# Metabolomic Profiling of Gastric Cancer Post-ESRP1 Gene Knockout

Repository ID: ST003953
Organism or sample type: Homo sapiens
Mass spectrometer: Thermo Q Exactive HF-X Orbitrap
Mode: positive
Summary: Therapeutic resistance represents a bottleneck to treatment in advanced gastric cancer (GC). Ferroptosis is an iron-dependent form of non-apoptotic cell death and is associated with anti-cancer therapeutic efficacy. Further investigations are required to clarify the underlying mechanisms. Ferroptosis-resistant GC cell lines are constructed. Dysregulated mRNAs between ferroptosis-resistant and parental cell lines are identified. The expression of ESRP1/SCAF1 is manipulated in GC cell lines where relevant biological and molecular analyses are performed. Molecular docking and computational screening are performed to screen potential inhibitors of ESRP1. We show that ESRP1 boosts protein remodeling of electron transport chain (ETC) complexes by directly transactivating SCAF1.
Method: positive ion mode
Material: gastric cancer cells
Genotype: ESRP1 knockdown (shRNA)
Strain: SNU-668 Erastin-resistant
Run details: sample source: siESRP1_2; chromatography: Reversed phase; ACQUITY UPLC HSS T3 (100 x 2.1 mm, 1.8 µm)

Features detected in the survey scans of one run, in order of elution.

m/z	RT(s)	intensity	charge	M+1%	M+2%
142.0606	146	1.2e6	-	-	-
95.0495	146	1.1e6	-	-	-
151.0658	146	7.9e5	-	-	-
176.0738	147	4.2e6	-	-	-
249.1264	147	1.6e6	-	-	-
202.1071	147	1.1e6	-	-	-
384.1869	147	4.5e6	2	39	-
196.0967	147	3.7e6	-	-	-
137.0595	147	2.0e6	-	-	-
136.0757	147	1.6e6	-	-	-
114.0736	148	7.9e6	-	-	-
233.1495	148	2.2e6	-	-	-
224.6311	148	1.1e6	-	-	-
394.1716	148	8.8e5	1	37	-
405.1796	148	7.8e5	-	-	-
312.1911	148	1.1e6	-	-	-
217.1046	149	8.9e5	-	-	-
195.1224	149	8.4e5	-	-	-
229.1180	149	7.9e5	-	-	-
110.0089	149	8.4e6	-	-	-
201.1231	149	3.0e6	-	-	-
360.2120	149	1.8e6	-	-	-
212.0914	149	1.1e6	-	-	-
141.1021	149	9.2e5	-	-	-
460.7188	149	8.2e5	2	45	-
82.0656	150	1.3e7	-	-	-
103.1120	150	5.8e6	-	-	-
82.0143	150	4.5e6	-	-	-
125.1122	150	3.5e6	1	11	-
100.0760	150	2.2e6	-	-	-
243.1335	150	1.9e6	-	-	-
370.5393	150	5.5e6	-	-	-
432.7005	150	4.8e6	2	39	-
261.1440	150	2.6e6	1	17	-
278.4071	150	1.1e6	-	-	-
722.7572	150	1.0e6	-	-	-
317.1812	150	9.3e5	-	-	-
278.1563	151	1.6e6	-	-	-
361.1707	151	1.6e6	-	-	-
555.3061	151	1.2e6	2	54	-
